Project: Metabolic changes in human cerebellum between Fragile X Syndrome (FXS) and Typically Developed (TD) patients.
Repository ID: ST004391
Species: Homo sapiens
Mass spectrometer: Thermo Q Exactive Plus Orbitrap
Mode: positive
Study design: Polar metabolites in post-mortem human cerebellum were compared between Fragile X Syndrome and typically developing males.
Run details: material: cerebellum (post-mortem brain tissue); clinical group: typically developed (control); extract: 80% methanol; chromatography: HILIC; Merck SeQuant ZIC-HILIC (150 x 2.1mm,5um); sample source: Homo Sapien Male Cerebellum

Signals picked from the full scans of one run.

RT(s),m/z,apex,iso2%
681,489.361,4.4e4,-
681,109.849,2.8e4,-
683,989.056,1.9e5,-
683,988.056,6.9e4,-
683,989.938,6.2e4,-
683,987.937,5.5e4,-
684,156.102,2.9e4,-
686,933.998,1.6e5,-
686,987.466,1.5e5,-
687,986.230,4.6e4,-
687,186.054,3.5e4,-
689,884.630,1.1e5,-
689,710.221,8.0e4,-
689,177.061,5.6e4,-
689,316.212,4.0e4,-
689,252.048,3.9e4,-
689,251.054,3.5e4,-
689,225.196,2.9e4,-
689,150.091,2.6e4,-
690,177.087,1.6e5,-
690,884.527,6.8e4,-
690,155.079,6.2e4,-
691,230.043,6.2e4,-
691,365.105,3.4e4,-
691,149.060,2.9e4,-
691,111.044,2.7e4,-
693,884.472,5.3e4,-
693,101.060,4.3e4,-
693,229.009,3.4e4,-
693,984.350,3.2e4,-
693,133.101,2.6e4,-
694,884.682,5.5e4,-
694,175.131,3.8e4,-
694,181.122,2.8e4,-
696,989.114,8.8e4,-
696,156.007,4.7e4,-
696,166.086,3.2e4,-
697,189.135,1.6e5,-
697,212.106,4.6e4,-
697,214.180,3.3e4,-
699,987.820,7.5e4,-
699,274.274,4.6e4,-
699,120.066,3.2e4,-
699,180.067,3.1e4,-
699,185.129,2.9e4,-
700,884.893,7.2e4,-
700,856.078,5.9e4,-
700,234.185,2.7e4,-
702,712.078,8.4e4,-
702,610.183,3.4e4,-
702,115.954,3.1e4,-
703,124.087,4.9e4,-
703,159.987,3.8e4,-
703,200.165,3.6e4,-
703,241.180,3.4e4,-
703,139.050,3.0e4,-
703,188.092,2.8e4,-
705,766.929,4.7e4,-
705,709.790,4.0e4,-
705,154.086,3.2e4,-
705,221.074,2.4e4,-
706,162.983,3.7e4,-
706,150.027,3.4e4,-
706,185.117,3.2e4,-
706,560.470,3.2e4,-
707,183.110,5.4e4,-
707,214.971,4.6e4,-
707,855.935,4.5e4,-
707,398.265,3.0e4,-
707,365.105,2.5e4,-
709,987.936,5.0e4,-
709,172.146,2.9e4,-
709,760.219,2.7e4,-
710,156.102,3.3e4,-
710,205.118,3.3e4,-
710,987.583,2.2e4,-
712,112.095,3.0e4,-
713,779.607,7.1e4,-
713,799.006,6.4e4,-
713,154.923,3.7e4,-
713,232.170,3.5e4,-
713,98.985,2.9e4,-
713,123.080,2.4e4,-
715,933.607,8.1e4,-
715,171.146,4.5e4,-
715,78.956,4.0e4,-
715,156.007,3.4e4,-
715,219.174,3.0e4,-
715,181.122,2.9e4,-
715,120.102,2.9e4,-
715,112.018,2.8e4,-
716,933.775,1.7e5,-
716,246.181,8.5e4,-
716,712.221,7.3e4,-
718,856.005,7.9e4,-
718,987.642,7.3e4,-
718,830.505,6.6e4,-
718,143.082,2.6e4,-
719,115.081,5.4e4,-
719,132.981,3.0e4,-
